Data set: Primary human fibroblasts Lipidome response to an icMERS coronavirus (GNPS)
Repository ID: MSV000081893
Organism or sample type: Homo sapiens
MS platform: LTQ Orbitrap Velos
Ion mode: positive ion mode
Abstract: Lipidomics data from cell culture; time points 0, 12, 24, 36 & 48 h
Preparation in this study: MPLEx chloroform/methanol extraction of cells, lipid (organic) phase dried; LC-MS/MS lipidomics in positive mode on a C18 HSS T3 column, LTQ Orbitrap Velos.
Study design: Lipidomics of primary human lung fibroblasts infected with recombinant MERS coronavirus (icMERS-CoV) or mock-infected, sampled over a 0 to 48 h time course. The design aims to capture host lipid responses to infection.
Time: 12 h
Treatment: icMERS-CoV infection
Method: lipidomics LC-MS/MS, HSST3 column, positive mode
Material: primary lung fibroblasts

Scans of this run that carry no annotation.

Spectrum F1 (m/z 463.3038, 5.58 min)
157.1274 <66>
359.3247 <129>
369.2849 <162>
387.2222 <284>
389.3415 <90>
403.3458 <140>
405.3925 <447>
427.4738 <81>
431.3226 <360>
433.4013 <212>
444.3488 <65>
445.3491 <737>
446.2162 <999>
454.2511 <83>

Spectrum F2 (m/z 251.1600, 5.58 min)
123.0802 <67>
149.0594 <49>
151.0724 <666>
191.1426 <28>
221.1505 <59>
233.1169 <33>
233.1509 <127>
251.1610 <999>

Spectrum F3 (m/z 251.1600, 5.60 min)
123.0786 <275>
151.0502 <540>
167.0775 <78>
175.0822 <84>
187.1973 <95>
191.1918 <131>
193.1352 <87>
195.1619 <50>
205.1549 <109>
209.1635 <141>
215.1650 <140>
221.1942 <214>
223.1455 <51>
233.1685 <999>

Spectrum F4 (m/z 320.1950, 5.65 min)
125.1649 <74>
157.0951 <59>
185.1108 <69>
195.0930 <294>
227.1346 <187>
236.1786 <71>
237.1708 <419>
246.1023 <223>
267.2458 <95>
285.2222 <198>
288.2360 <118>
292.2774 <65>
302.2572 <952>
303.2043 <999>

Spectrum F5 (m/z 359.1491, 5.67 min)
91.0787 <145>
97.0398 <70>
127.0101 <229>
145.0270 <155>
201.0731 <45>
219.0938 <81>
231.0947 <77>
249.0755 <330>
251.1007 <999>
267.0956 <595>
341.1744 <461>

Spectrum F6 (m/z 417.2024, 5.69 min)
269.2533 <121>
315.2702 <180>
329.1762 <326>
347.2555 <232>
353.3845 <107>
359.3532 <176>
371.3249 <138>
372.3289 <103>
381.3728 <194>
385.2977 <277>
398.3843 <206>
399.3067 <999>
400.3122 <303>
408.7827 <700>

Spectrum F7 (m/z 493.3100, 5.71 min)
343.2059 <134>
362.2795 <200>
399.3764 <222>
405.2794 <191>
417.3206 <240>
433.2766 <234>
435.1693 <999>
452.3091 <347>
457.2531 <168>
460.4060 <186>
461.3688 <444>
475.3144 <971>
476.4499 <201>
484.9278 <292>

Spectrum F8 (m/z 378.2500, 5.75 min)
97.0647 <856>
99.0439 <999>
101.0588 <504>
111.0796 <383>
113.0595 <763>
115.0755 <707>
123.0805 <662>
140.1426 <609>
157.0855 <515>
199.1228 <800>
211.1287 <358>
294.1816 <398>
303.1979 <560>
360.2267 <969>

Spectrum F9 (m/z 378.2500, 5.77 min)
99.0479 <109>
112.9836 <70>
157.1040 <120>
171.1841 <65>
292.2859 <90>
303.2654 <65>
318.2351 <120>
319.2191 <84>
320.3013 <78>
332.3573 <102>
343.1786 <173>
346.1980 <134>
360.2614 <652>
361.1722 <999>

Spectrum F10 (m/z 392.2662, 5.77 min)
97.0649 <688>
99.0439 <553>
101.0594 <326>
111.0800 <334>
113.0595 <808>
123.0801 <453>
132.1013 <268>
149.0228 <999>
150.0267 <530>
290.1840 <257>
307.2103 <586>
308.1919 <369>
334.2116 <478>
374.2380 <446>

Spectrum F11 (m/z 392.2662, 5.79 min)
97.1083 <88>
113.0737 <148>
149.0240 <175>
279.2838 <152>
280.2010 <165>
289.2727 <98>
329.2816 <190>
334.3147 <108>
356.3351 <93>
357.3242 <238>
360.2316 <156>
373.2970 <165>
374.3031 <999>
375.3034 <545>

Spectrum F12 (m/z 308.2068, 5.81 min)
164.1358 <46>
180.1041 <60>
249.3019 <47>
250.1613 <93>
262.2611 <64>
265.2229 <82>
272.2272 <48>
273.2205 <54>
276.1414 <115>
280.1054 <85>
290.1682 <999>
291.2419 <305>

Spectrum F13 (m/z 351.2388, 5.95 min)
291.2345 <53>
293.2173 <105>
319.2121 <52>
333.2716 <282>
334.2483 <999>

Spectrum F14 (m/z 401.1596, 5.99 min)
118.9775 <40>
265.1002 <999>
369.2332 <51>
371.2113 <177>
383.1632 <934>
384.2327 <41>

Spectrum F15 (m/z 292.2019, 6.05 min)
209.1343 <463>
218.1751 <89>
221.1536 <346>
222.1961 <252>
232.2000 <56>
234.2306 <78>
246.2874 <54>
256.2395 <59>
257.1923 <52>
260.1848 <132>
264.2216 <51>
273.2539 <123>
274.2137 <999>
275.1692 <294>

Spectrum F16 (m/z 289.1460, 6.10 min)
157.0641 <75>
161.1727 <70>
225.0421 <85>
229.0696 <137>
231.1005 <238>
235.2213 <146>
243.0488 <204>
247.1769 <125>
253.1631 <741>
257.1360 <350>
261.2523 <90>
270.2238 <74>
271.1432 <999>
272.1604 <240>

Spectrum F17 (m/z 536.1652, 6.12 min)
149.0445 <497>
167.0550 <149>
195.0983 <256>
221.0836 <102>
233.1500 <117>
265.1762 <155>
277.1766 <136>
281.0505 <599>
299.0612 <999>
309.2025 <604>
310.2058 <192>
344.9754 <187>
359.0274 <151>
415.0355 <458>

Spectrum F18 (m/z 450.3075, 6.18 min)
265.1904 <126>
387.3045 <51>
390.3310 <52>
391.3376 <285>
392.3050 <999>
399.3619 <49>
405.3273 <62>
415.2883 <79>
418.3262 <77>
432.3069 <384>
433.2408 <335>
441.5360 <307>

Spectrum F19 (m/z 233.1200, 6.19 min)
149.0596 <69>
151.0725 <51>
187.1114 <999>
205.1219 <67>
215.1063 <549>
233.1165 <407>

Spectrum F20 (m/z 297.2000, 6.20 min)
102.0912 <329>
112.0392 <73>
195.1005 <125>
196.0962 <999>
227.1246 <90>
233.1505 <112>
253.1906 <378>
265.1756 <143>
279.1570 <44>

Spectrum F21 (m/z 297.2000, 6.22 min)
102.1051 <115>
195.1823 <75>
196.1467 <999>
227.1760 <49>
251.1902 <63>
253.2656 <251>
261.2846 <54>
265.1870 <569>
279.2812 <342>

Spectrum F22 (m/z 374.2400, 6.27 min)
169.0649 <75>
285.2601 <56>
290.2838 <146>
291.1676 <545>
297.2587 <110>
300.2744 <91>
311.2718 <164>
314.2867 <66>
329.2492 <72>
338.3117 <149>
339.2377 <196>
342.2989 <217>
356.2679 <724>
357.2347 <999>

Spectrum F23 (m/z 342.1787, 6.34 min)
91.0834 <48>
212.9483 <121>
220.1076 <44>
258.0377 <50>
270.1755 <46>
296.2587 <43>
297.1335 <63>
307.2358 <75>
310.2258 <158>
324.2048 <426>
325.1202 <999>

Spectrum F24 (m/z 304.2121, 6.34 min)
233.1504 <414>
234.1541 <575>
286.1782 <23>
304.2106 <999>

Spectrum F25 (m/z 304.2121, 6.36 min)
125.1241 <65>
169.1508 <78>
181.1683 <80>
185.1870 <80>
211.0783 <486>
233.1550 <495>
234.1604 <999>
244.1089 <81>
269.2047 <109>
272.0887 <181>
276.1404 <67>
286.2262 <839>
287.2221 <483>
304.2100 <748>

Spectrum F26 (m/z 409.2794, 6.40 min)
292.2608 <168>
293.2535 <224>
332.3014 <40>
333.2835 <72>
392.3253 <999>
392.9339 <43>
409.2827 <68>

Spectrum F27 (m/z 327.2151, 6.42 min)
181.2332 <59>
227.2880 <118>
239.1921 <109>
251.0434 <224>
253.2213 <96>
267.2271 <101>
269.2964 <80>
281.1898 <85>
291.2948 <88>
295.2029 <999>
295.9603 <69>
309.2368 <660>
310.2469 <68>
327.2131 <323>

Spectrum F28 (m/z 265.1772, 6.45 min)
195.0649 <323>
219.2260 <104>
229.2662 <44>
233.1840 <999>
247.1970 <351>

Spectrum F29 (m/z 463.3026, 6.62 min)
157.0677 <223>
353.3622 <165>
369.1624 <837>
376.3439 <149>
386.2670 <146>
387.3024 <585>
403.2480 <266>
405.2734 <805>
427.3414 <103>
428.2836 <98>
431.1284 <262>
444.4396 <105>
445.3805 <935>
446.2156 <999>

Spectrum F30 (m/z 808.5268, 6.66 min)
199.0882 <164>
331.2527 <103>
621.4917 <54>
639.5246 <59>
709.5460 <88>
727.5211 <999>
790.5651 <40>
